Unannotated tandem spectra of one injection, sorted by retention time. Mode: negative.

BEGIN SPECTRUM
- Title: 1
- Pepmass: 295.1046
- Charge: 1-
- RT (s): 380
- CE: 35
Peak m/z            Relative intensity
=======================================
121.0442            100
77.0543             30
173.0523            24
102.0274            4
151.0706            3
146.0698            2
106.0773            2
143.0261            1
END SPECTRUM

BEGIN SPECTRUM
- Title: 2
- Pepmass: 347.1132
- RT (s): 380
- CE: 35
Peak m/z            Relative intensity
=======================================
173.0524            100
151.0707            39
347.1122            20
146.0700            10
106.0775            10
88.0669             7
121.0443            1
END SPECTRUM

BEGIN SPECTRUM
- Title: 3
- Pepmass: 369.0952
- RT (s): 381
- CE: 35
Peak m/z            Relative intensity
=======================================
173.0521            100
369.0937            73
146.0697            11
106.0772            3
END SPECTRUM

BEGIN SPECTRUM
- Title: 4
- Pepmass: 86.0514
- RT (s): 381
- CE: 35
Peak m/z            Relative intensity
=======================================
86.0510             100
59.0136             8
70.8847             4
END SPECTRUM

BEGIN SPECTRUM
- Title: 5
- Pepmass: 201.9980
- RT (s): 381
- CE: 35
Peak m/z            Relative intensity
=======================================
120.0377            100
59.0136             68
151.0547            38
76.0483             36
115.1070            34
125.1368            33
106.0786            33
103.8968            30
END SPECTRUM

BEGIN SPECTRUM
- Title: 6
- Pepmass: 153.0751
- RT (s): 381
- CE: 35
Peak m/z            Relative intensity
=======================================
88.0668             100
106.0774            66
108.0816            64
153.0749            49
86.0511             36
90.0711             30
135.0643            3
109.0405            2
82.0297             2
125.0356            2
109.0294            2
67.0300             1
50.0034             1
126.0448            1
END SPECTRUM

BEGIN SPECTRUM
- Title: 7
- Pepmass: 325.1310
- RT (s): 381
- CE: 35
Peak m/z            Relative intensity
=======================================
173.0523            100
151.0707            18
146.0700            9
106.0775            9
88.0669             5
END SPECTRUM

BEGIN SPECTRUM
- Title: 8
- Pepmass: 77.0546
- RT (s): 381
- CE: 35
Peak m/z            Relative intensity
=======================================
77.0543             100
59.0135             38
50.7144             2
57.0312             1
65.0180             1
64.9663             1
71.0627             1
END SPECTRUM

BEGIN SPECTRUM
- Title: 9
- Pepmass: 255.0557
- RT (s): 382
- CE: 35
Peak m/z            Relative intensity
=======================================
173.0520            100
146.0697            11
154.9470            6
106.0772            4
172.9574            4
104.0616            2
255.0554            2
END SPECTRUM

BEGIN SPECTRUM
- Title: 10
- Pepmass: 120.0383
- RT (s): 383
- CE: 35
Peak m/z            Relative intensity
=======================================
60.0169             100
59.0136             100
76.0481             17
120.0379            4
61.9881             2
END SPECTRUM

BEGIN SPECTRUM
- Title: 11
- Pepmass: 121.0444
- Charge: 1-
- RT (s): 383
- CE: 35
Peak m/z            Relative intensity
=======================================
77.0540             100
121.0437            26
102.0270            7
59.0133             3
61.0176             2
END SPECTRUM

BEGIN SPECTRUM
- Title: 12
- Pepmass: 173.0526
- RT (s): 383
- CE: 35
Peak m/z            Relative intensity
=======================================
154.9472            100
173.0523            89
146.0699            36
104.0619            11
106.0775            10
76.9699             9
144.0542            3
94.9805             2
111.0814            2
59.0137             1
136.9367            1
END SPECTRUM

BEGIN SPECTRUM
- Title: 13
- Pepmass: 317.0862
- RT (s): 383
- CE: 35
Peak m/z            Relative intensity
=======================================
121.0441            100
77.0543             23
173.0520            11
256.9604            8
317.0858            3
102.0275            3
256.9030            3
238.9502            2
298.9166            2
216.9111            2
126.9048            1
214.9133            1
241.9846            1
224.8962            1
END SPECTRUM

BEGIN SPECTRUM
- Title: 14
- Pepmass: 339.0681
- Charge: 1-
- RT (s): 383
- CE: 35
Peak m/z            Relative intensity
=======================================
173.0522            100
339.0675            95
143.0261            33
146.0699            13
256.9604            6
278.9419            5
270.0748            5
337.0551            4
154.9472            4
238.9504            3
106.0775            3
256.9030            2
172.9574            2
77.0545             2
END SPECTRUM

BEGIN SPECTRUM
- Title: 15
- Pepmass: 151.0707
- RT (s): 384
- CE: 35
Peak m/z            Relative intensity
=======================================
88.0668             100
106.0774            94
151.0707            36
86.0512             32
133.0601            2
END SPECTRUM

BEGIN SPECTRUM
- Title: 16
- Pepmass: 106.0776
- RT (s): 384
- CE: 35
Peak m/z            Relative intensity
=======================================
106.0774            100
59.0136             8
60.0169             4
50.0233             3
96.0038             2
END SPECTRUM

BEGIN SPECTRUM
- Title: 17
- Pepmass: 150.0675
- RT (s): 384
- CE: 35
Peak m/z            Relative intensity
=======================================
105.0740            100
87.0634             98
150.0673            44
85.0478             33
88.0668             26
106.0774            24
86.0512             8
61.9881             7
132.0567            6
105.9546            2
52.9860             2
66.0527             1
56.0177             1
65.9269             1
END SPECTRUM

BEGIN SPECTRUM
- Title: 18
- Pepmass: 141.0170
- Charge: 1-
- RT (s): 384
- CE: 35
Peak m/z            Relative intensity
=======================================
59.0135             100
END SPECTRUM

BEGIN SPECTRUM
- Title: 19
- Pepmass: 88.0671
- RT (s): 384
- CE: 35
Peak m/z            Relative intensity
=======================================
86.0511             100
88.0667             56
END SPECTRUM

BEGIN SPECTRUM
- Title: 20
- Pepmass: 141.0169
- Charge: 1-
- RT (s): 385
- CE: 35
Peak m/z            Relative intensity
=======================================
60.0169             100
59.0135             99
115.0297            7
124.0764            4
59.9850             3
114.0920            1
91.0297             1
99.9254             1
65.9983             1
END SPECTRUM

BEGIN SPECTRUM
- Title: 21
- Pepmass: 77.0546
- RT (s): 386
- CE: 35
Peak m/z            Relative intensity
=======================================
59.0135             100
77.0543             23
77.0570             3
50.7149             3
52.8481             2
73.0897             2
65.4434             2
END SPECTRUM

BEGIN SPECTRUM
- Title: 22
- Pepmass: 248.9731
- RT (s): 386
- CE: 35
Peak m/z            Relative intensity
=======================================
248.9728            100
61.9880             6
59.0135             2
124.9783            1
238.1208            1
243.2550            1
107.0947            1
149.0521            1
59.9999             1
END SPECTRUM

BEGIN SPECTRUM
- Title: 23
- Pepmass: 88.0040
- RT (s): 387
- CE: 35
Peak m/z            Relative intensity
=======================================
86.0511             100
88.0038             66
END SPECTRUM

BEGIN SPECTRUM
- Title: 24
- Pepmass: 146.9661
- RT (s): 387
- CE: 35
Peak m/z            Relative intensity
=======================================
61.9880             100
59.0135             2
END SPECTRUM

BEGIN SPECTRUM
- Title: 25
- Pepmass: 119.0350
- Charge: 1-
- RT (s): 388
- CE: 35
Peak m/z            Relative intensity
=======================================
59.0135             100
END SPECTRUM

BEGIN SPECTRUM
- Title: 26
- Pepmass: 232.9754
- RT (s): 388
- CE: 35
Peak m/z            Relative intensity
=======================================
214.9136            100
59.0136             48
154.9471            48
172.9574            19
173.0522            12
188.9852            5
76.9698             3
151.0705            2
146.0698            2
88.0668             1
196.9026            1
106.0774            1
232.9748            1
END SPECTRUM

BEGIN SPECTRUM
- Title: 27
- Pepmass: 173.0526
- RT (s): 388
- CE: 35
Peak m/z            Relative intensity
=======================================
154.9473            100
173.0524            8
76.9699             8
146.0700            3
94.9805             2
111.0814            1
END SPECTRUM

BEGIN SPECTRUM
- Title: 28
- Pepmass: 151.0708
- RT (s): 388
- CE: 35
Peak m/z            Relative intensity
=======================================
88.0667             100
106.0772            96
151.0703            38
86.0510             32
133.0597            2
END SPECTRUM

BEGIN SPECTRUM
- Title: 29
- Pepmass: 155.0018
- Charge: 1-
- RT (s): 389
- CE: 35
Peak m/z            Relative intensity
=======================================
59.0135             100
END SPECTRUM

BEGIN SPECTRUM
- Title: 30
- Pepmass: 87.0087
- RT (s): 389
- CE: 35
Peak m/z            Relative intensity
=======================================
87.0084             100
56.0459             14
END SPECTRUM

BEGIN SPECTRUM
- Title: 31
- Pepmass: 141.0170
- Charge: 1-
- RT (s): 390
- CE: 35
Peak m/z            Relative intensity
=======================================
59.0135             100
END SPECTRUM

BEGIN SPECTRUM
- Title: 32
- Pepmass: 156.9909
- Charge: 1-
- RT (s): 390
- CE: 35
Peak m/z            Relative intensity
=======================================
59.0135             100
61.0178             5
116.9281            3
97.0655             2
END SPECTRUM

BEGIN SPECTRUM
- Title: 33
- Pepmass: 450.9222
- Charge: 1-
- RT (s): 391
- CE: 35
Peak m/z            Relative intensity
=======================================
156.9906            100
254.9678            2
END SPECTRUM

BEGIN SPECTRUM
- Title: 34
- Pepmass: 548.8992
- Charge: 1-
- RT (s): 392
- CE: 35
Peak m/z            Relative intensity
=======================================
156.9904            100
254.9673            7
352.9441            3
END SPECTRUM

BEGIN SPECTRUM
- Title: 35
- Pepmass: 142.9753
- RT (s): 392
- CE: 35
Peak m/z            Relative intensity
=======================================
59.0135             100
89.0142             13
116.0250            9
99.0812             4
61.0178             3
65.0142             3
99.0448             2
71.0501             2
97.0656             2
125.0606            2
83.0500             2
57.0344             2
92.0253             2
73.0292             1
END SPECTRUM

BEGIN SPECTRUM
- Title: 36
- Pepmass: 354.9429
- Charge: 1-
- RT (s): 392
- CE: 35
Peak m/z            Relative intensity
=======================================
156.9907            100
158.9888            46
159.0003            10
61.0178             7
256.9777            2
157.9938            1
256.9618            1
END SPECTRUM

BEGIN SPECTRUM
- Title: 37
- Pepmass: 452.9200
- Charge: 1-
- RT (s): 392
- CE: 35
Peak m/z            Relative intensity
=======================================
156.9907            100
158.9888            30
256.9773            2
254.9677            1
157.9940            1
END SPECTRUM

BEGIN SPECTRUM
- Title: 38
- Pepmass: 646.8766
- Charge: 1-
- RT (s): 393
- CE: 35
Peak m/z            Relative intensity
=======================================
156.9907            100
352.9445            13
254.9676            10
END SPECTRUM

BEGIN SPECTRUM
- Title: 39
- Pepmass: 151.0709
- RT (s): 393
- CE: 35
Peak m/z            Relative intensity
=======================================
88.0666             100
106.0772            94
151.0703            40
86.0510             31
133.0597            3
END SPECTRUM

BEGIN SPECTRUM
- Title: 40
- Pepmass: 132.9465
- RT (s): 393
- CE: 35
Peak m/z            Relative intensity
=======================================
59.0135             100
86.0511             5
73.0292             4
88.0667             4
END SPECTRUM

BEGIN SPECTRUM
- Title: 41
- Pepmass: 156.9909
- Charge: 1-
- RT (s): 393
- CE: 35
Peak m/z            Relative intensity
=======================================
59.0135             100
61.0178             6
END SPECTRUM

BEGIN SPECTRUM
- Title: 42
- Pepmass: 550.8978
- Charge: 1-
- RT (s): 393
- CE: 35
Peak m/z            Relative intensity
=======================================
156.9907            100
158.9888            23
254.9679            6
256.9659            3
354.9447            2
352.9450            2
157.9940            1
END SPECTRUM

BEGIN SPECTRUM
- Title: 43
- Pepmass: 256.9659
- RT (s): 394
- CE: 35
Peak m/z            Relative intensity
=======================================
59.0136             100
159.0000            9
156.9905            5
158.9885            4
61.0178             3
END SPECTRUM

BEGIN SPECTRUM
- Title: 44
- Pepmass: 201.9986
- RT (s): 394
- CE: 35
Peak m/z            Relative intensity
=======================================
178.2962            100
178.2864            47
59.0136             42
172.1592            25
133.5601            22
69.6809             20
86.3411             20
55.1745             19
108.9186            19
110.5375            19
118.2431            19
68.8615             18
70.2667             17
END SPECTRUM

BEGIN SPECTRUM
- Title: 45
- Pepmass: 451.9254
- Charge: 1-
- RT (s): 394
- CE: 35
Peak m/z            Relative intensity
=======================================
156.9907            100
157.9941            57
158.9889            3
333.0605            1
385.7237            1
399.1997            1
160.7953            1
219.0320            1
334.7203            1
END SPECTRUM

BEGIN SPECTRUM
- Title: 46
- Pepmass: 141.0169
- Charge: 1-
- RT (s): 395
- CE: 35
Peak m/z            Relative intensity
=======================================
59.0136             100
END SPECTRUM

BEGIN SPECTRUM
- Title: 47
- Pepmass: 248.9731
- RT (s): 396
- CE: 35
Peak m/z            Relative intensity
=======================================
248.9729            100
189.0266            3
151.0706            3
148.0825            2
59.0136             2
151.0828            2
150.0948            2
194.1634            2
93.0326             1
END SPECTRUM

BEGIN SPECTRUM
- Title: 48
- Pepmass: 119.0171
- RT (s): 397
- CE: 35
Peak m/z            Relative intensity
=======================================
59.0135             100
END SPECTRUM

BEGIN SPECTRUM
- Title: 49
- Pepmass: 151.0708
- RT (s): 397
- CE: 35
Peak m/z            Relative intensity
=======================================
88.0668             100
106.0774            93
151.0706            37
86.0511             33
133.0599            3
END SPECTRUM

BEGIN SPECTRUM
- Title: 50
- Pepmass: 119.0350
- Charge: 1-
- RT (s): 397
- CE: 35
Peak m/z            Relative intensity
=======================================
59.0136             100
END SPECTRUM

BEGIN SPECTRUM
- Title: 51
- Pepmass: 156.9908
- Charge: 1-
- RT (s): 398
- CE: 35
Peak m/z            Relative intensity
=======================================
59.0136             100
END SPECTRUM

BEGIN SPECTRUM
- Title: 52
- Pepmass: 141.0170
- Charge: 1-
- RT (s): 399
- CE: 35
Peak m/z            Relative intensity
=======================================
59.0135             100
END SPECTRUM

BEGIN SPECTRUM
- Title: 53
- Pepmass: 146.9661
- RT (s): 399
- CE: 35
Peak m/z            Relative intensity
=======================================
61.9880             100
59.0135             1
END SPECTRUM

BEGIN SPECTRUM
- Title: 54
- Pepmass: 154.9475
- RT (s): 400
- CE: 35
Peak m/z            Relative intensity
=======================================
59.0136             100
154.9473            21
76.9698             2
94.9804             2
END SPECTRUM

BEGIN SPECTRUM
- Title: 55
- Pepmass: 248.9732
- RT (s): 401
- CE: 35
Peak m/z            Relative intensity
=======================================
248.9728            100
61.9881             3
59.0135             2
75.0085             2
86.9562             1
64.0081             1
60.0556             1
END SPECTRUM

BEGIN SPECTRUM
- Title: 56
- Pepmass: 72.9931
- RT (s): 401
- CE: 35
Peak m/z            Relative intensity
=======================================
72.9928             100
50.7144             40
66.4605             23
59.0196             23
55.9740             21
END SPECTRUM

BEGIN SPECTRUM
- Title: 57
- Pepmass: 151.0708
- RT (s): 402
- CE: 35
Peak m/z            Relative intensity
=======================================
88.0668             100
106.0774            97
151.0707            36
86.0512             36
133.0601            3
107.0500            1
END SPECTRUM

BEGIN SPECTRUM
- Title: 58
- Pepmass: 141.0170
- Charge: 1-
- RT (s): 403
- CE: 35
Peak m/z            Relative intensity
=======================================
59.0135             100
END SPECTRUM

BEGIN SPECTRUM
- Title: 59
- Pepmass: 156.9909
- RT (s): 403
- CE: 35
Peak m/z            Relative intensity
=======================================
59.0135             100
96.9759             1
END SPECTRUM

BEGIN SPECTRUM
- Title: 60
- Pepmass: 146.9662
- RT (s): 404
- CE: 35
Peak m/z            Relative intensity
=======================================
61.9881             100
END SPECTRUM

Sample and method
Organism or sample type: Homo sapiens
Mass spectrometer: Thermo Orbitrap Fusion Lumos Tribrid
Clinical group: leukemia
Material: pre-infusion CD19 CAR-T cells
Method: HILIC negative mode
This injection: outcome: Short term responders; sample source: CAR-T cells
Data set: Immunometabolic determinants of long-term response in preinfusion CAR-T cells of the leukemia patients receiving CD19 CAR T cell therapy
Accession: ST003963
